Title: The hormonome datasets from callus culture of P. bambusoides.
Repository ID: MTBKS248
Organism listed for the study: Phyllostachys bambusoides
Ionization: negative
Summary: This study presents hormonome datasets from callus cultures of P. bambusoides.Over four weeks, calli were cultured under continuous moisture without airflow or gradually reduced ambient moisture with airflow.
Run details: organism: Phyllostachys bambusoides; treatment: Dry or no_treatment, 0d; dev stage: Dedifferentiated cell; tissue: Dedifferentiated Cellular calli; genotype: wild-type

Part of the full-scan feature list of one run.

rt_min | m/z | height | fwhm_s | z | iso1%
14.08 | 268.999 | 1.1e4 | 5 | - | -
14.10 | 263.150 | 1.7e4 | 11 | - | -
14.11 | 263.140 | 2.6e3 | 7 | - | -
14.12 | 262.993 | 1.5e3 | 3 | - | -
14.13 | 269.067 | 1.7e3 | 5 | - | -
14.14 | 263.087 | 1.8e3 | 5 | - | -
14.14 | 263.041 | 1.5e3 | 6 | - | -
14.17 | 262.993 | 1.6e3 | 4 | - | -
14.17 | 269.248 | 2.1e3 | 6 | - | -
14.22 | 263.140 | 1.1e3 | 3 | - | -
14.22 | 269.005 | 1.4e3 | 3 | - | -
14.23 | 263.035 | 1.8e3 | 3 | - | -
14.27 | 263.041 | 1.5e3 | 6 | - | -
14.28 | 269.176 | 2.2e5 | 6 | - | -
14.31 | 263.177 | 4.0e3 | 6 | - | -
14.33 | 269.006 | 1.4e3 | 3 | - | -
14.35 | 262.934 | 1.7e3 | 12 | - | -
14.36 | 269.249 | 1.5e3 | 14 | - | -
14.36 | 263.035 | 1.9e3 | 7 | - | -
14.37 | 269.017 | 1.7e3 | 5 | - | -
14.40 | 263.056 | 2.0e3 | 3 | - | -
14.41 | 269.129 | 1.5e3 | 4 | - | -
14.43 | 269.059 | 1.3e3 | 5 | - | -
14.44 | 263.006 | 3.5e4 | 5 | - | -
14.45 | 268.999 | 2.1e3 | 6 | - | -
14.47 | 263.140 | 3.7e3 | 6 | - | -
14.47 | 269.067 | 1.6e3 | 5 | - | -
14.48 | 269.124 | 1.5e3 | 3 | - | -
14.49 | 263.150 | 2.1e3 | 3 | - | -
14.52 | 209.155 | 1.2e3 | 2 | - | -
14.53 | 209.056 | 1.5e3 | 9 | - | -
14.57 | 214.063 | 1.5e3 | 6 | - | -
14.59 | 214.080 | 1.1e3 | 2 | - | -
14.61 | 209.101 | 1.3e3 | 4 | - | -
14.62 | 214.117 | 1.6e5 | 5 | - | -
14.65 | 214.133 | 5.9e3 | 3 | - | -
14.67 | 214.134 | 1.3e4 | 2 | - | -
14.68 | 209.077 | 1.9e3 | 6 | - | -
14.70 | 214.145 | 2.2e6 | 6 | - | -
14.77 | 209.067 | 1.1e4 | 149 | - | -
14.80 | 208.985 | 2.2e3 | 7 | - | -
14.81 | 209.021 | 9.9e2 | 3 | - | -
14.85 | 214.072 | 1.2e3 | 7 | - | -
14.90 | 209.046 | 9.4e3 | 149 | - | -
14.91 | 209.101 | 2.5e4 | 6 | - | -
14.94 | 214.109 | 2.2e4 | 8 | - | -
15.00 | 214.063 | 2.4e3 | 12 | - | -
15.01 | 209.155 | 1.4e3 | 14 | - | -
15.07 | 214.081 | 8.3e2 | 3 | - | -
15.07 | 214.088 | 8.2e2 | 4 | - | -
15.08 | 209.057 | 1.9e3 | 5 | - | -
15.08 | 209.013 | 1.7e3 | 10 | - | -
15.09 | 209.072 | 9.4e2 | 2 | - | -
15.11 | 214.072 | 9.8e2 | 9 | - | -
15.12 | 209.082 | 2.6e4 | 9 | - | -
15.16 | 209.021 | 1.3e3 | 2 | - | -
15.17 | 214.117 | 5.3e4 | 5 | - | -
15.19 | 214.150 | 2.9e5 | 5 | - | -
15.22 | 209.102 | 9.4e2 | 2 | - | -
15.24 | 209.119 | 2.5e5 | 6 | - | -
15.29 | 209.005 | 7.3e3 | 149 | - | -
15.30 | 214.072 | 1.3e3 | 4 | - | -
15.30 | 214.037 | 9.8e2 | 2 | - | -
15.32 | 214.145 | 7.1e3 | 14 | - | -
15.34 | 214.080 | 1.0e3 | 3 | - | -
15.35 | 209.101 | 1.1e3 | 4 | - | -
15.37 | 214.003 | 2.3e3 | 15 | - | -
15.37 | 214.063 | 2.0e3 | 6 | - | -
15.38 | 209.155 | 1.6e3 | 9 | - | -
15.44 | 214.150 | 9.6e3 | 5 | - | -
15.47 | 209.057 | 1.2e3 | 8 | - | -
15.53 | 209.013 | 1.5e3 | 9 | - | -
15.54 | 213.952 | 1.1e3 | 3 | - | -
15.54 | 209.155 | 1.8e3 | 8 | - | -
15.56 | 214.117 | 7.6e3 | 11 | - | -
15.56 | 214.003 | 1.9e3 | 7 | - | -
15.56 | 214.072 | 1.1e3 | 3 | - | -
15.61 | 213.952 | 1.0e3 | 2 | - | -
15.64 | 209.059 | 1.9e3 | 3 | - | -
15.65 | 214.154 | 2.7e3 | 6 | - | -
15.67 | 214.072 | 1.5e3 | 3 | - | -
15.69 | 209.013 | 1.2e3 | 4 | - | -
15.70 | 209.155 | 1.2e3 | 4 | - | -
15.72 | 214.081 | 1.0e3 | 2 | - | -
15.75 | 209.082 | 1.3e4 | 10 | - | -
15.77 | 214.003 | 1.7e3 | 19 | - | -
15.77 | 214.080 | 9.5e2 | 2 | - | -
15.78 | 214.072 | 1.0e3 | 9 | - | -
15.79 | 209.155 | 9.4e2 | 3 | - | -
15.80 | 214.153 | 1.5e3 | 5 | - | -
15.84 | 213.952 | 1.0e3 | 2 | - | -
15.86 | 214.062 | 1.8e3 | 13 | - | -
15.87 | 209.013 | 1.6e3 | 10 | - | -
15.93 | 209.101 | 7.2e4 | 6 | - | -
15.99 | 214.153 | 1.8e3 | 11 | - | -
16.00 | 214.181 | 1.2e3 | 4 | - | -
16.02 | 214.109 | 2.0e3 | 13 | - | -
16.05 | 214.003 | 2.0e3 | 16 | - | -
16.06 | 214.072 | 9.1e2 | 4 | - | -
16.07 | 209.155 | 1.4e3 | 9 | - | -
16.08 | 209.013 | 1.3e3 | 2 | - | -
16.12 | 209.072 | 6.5e3 | 7 | - | -
16.13 | 214.072 | 1.1e3 | 5 | - | -
16.15 | 209.082 | 4.3e5 | 6 | - | -
16.16 | 209.101 | 1.1e5 | 7 | - | -
16.21 | 209.021 | 1.2e3 | 3 | - | -
16.23 | 209.013 | 1.5e3 | 4 | - | -
16.23 | 214.153 | 2.7e3 | 14 | - | -
16.26 | 209.056 | 1.9e3 | 6 | - | -
16.27 | 213.952 | 9.7e2 | 3 | - | -
16.27 | 209.155 | 1.4e3 | 8 | - | -
16.27 | 208.936 | 8.0e2 | 3 | - | -
16.34 | 214.072 | 1.0e3 | 6 | - | -
16.48 | 214.145 | 2.2e5 | 6 | - | -
16.50 | 209.013 | 1.3e3 | 9 | - | -
16.56 | 214.153 | 1.8e3 | 3 | - | -
16.57 | 214.081 | 1.0e3 | 3 | - | -
16.59 | 214.072 | 1.4e3 | 5 | - | -
16.60 | 209.013 | 1.3e3 | 2 | - | -
16.62 | 214.003 | 2.0e3 | 17 | - | -
16.63 | 208.936 | 5.2e2 | 2 | - | -
16.64 | 209.013 | 8.5e2 | 3 | - | -
16.67 | 214.072 | 1.1e3 | 7 | - | -
16.68 | 209.021 | 1.0e3 | 11 | - | -
16.68 | 214.080 | 1.1e3 | 4 | - | -
16.71 | 209.057 | 2.0e3 | 18 | - | -
16.71 | 214.153 | 4.3e3 | 9 | - | -
16.71 | 209.013 | 1.5e3 | 7 | - | -
16.72 | 208.940 | 4.2e3 | 135 | - | -
16.75 | 208.936 | 8.3e2 | 2 | - | -
16.77 | 214.063 | 1.6e3 | 15 | - | -
16.78 | 209.101 | 1.5e3 | 8 | - | -
16.80 | 208.985 | 1.9e3 | 4 | - | -
16.81 | 213.952 | 1.1e3 | 5 | - | -
16.84 | 214.080 | 8.7e2 | 3 | - | -
16.87 | 209.013 | 1.4e3 | 9 | - | -
16.87 | 213.952 | 1.2e3 | 2 | - | -
16.88 | 209.155 | 2.2e3 | 9 | - | -
16.90 | 209.009 | 3.8e3 | 136 | - | -
16.97 | 214.003 | 2.0e3 | 4 | - | -
16.97 | 214.072 | 1.4e3 | 3 | - | -
16.98 | 208.936 | 7.4e2 | 3 | - | -
16.98 | 214.036 | 6.6e2 | 2 | - | -
17.02 | 331.203 | 1.9e3 | 8 | - | -
17.03 | 333.111 | 2.0e3 | 6 | - | -
17.03 | 333.099 | 1.9e3 | 2 | - | -
17.03 | 331.083 | 1.2e3 | 2 | - | -
17.04 | 333.229 | 2.8e3 | 6 | - | -
17.05 | 333.182 | 5.4e3 | 6 | - | -
17.06 | 331.119 | 3.0e4 | 6 | - | -
17.10 | 331.192 | 3.4e3 | 6 | - | -
17.13 | 333.120 | 3.7e3 | 15 | - | -
17.14 | 331.187 | 1.8e3 | 3 | - | -
17.14 | 333.208 | 2.0e3 | 5 | - | -
17.14 | 333.111 | 1.6e3 | 3 | - | -
17.18 | 333.229 | 2.3e3 | 2 | - | -
17.23 | 333.171 | 1.4e4 | 9 | - | -
17.23 | 333.156 | 5.3e3 | 54 | - | -
17.24 | 330.984 | 2.1e3 | 6 | - | -
17.25 | 331.203 | 2.2e3 | 3 | - | -
17.27 | 331.119 | 6.4e4 | 6 | - | -
17.31 | 333.147 | 4.2e3 | 11 | - | -
17.31 | 333.110 | 1.8e3 | 11 | - | -
17.36 | 333.229 | 3.6e3 | 6 | - | -
17.37 | 331.104 | 4.5e3 | 23 | - | -
17.39 | 331.167 | 3.5e3 | 5 | - | -
17.42 | 331.156 | 9.2e3 | 8 | - | -
17.46 | 331.214 | 7.2e4 | 7 | - | -
17.48 | 333.031 | 7.1e3 | 6 | - | -
17.51 | 331.240 | 5.6e6 | 8 | - | -
17.51 | 333.245 | 4.0e4 | 8 | - | -
17.52 | 331.000 | 1.5e4 | 89 | - | -
17.57 | 333.192 | 1.2e5 | 6 | - | -
17.58 | 331.167 | 6.1e3 | 2 | - | -
17.59 | 333.229 | 2.6e3 | 8 | - | -
17.60 | 331.193 | 6.6e3 | 4 | - | -
17.62 | 333.146 | 3.1e3 | 13 | - | -
17.69 | 331.240 | 3.4e6 | 6 | - | -
17.69 | 333.245 | 2.5e4 | 6 | - | -
17.76 | 331.167 | 3.3e3 | 3 | - | -
17.76 | 333.229 | 2.9e3 | 4 | - | -
17.84 | 331.223 | 6.7e3 | 4 | - | -
17.84 | 333.031 | 1.6e3 | 2 | - | -
17.85 | 331.260 | 9.8e3 | 5 | - | -
17.87 | 331.256 | 6.9e3 | 5 | - | -
17.92 | 331.177 | 7.3e4 | 8 | - | -
17.95 | 331.070 | 3.8e3 | 7 | - | -
17.96 | 331.204 | 1.9e3 | 6 | - | -
17.96 | 330.984 | 1.8e3 | 4 | - | -
17.97 | 331.121 | 3.2e3 | 15 | - | -
17.99 | 330.983 | 1.9e3 | 3 | - | -
18.00 | 331.192 | 1.6e3 | 3 | - | -
18.02 | 333.168 | 2.1e6 | 6 | - | -
18.06 | 331.095 | 2.1e3 | 4 | - | -
18.06 | 331.167 | 1.7e3 | 4 | - | -
18.09 | 331.156 | 1.3e4 | 13 | - | -
18.14 | 330.984 | 2.5e3 | 11 | - | -
18.15 | 331.104 | 6.1e3 | 47 | - | -
18.17 | 333.120 | 4.2e3 | 15 | - | -
18.18 | 333.284 | 3.2e3 | 6 | - | -
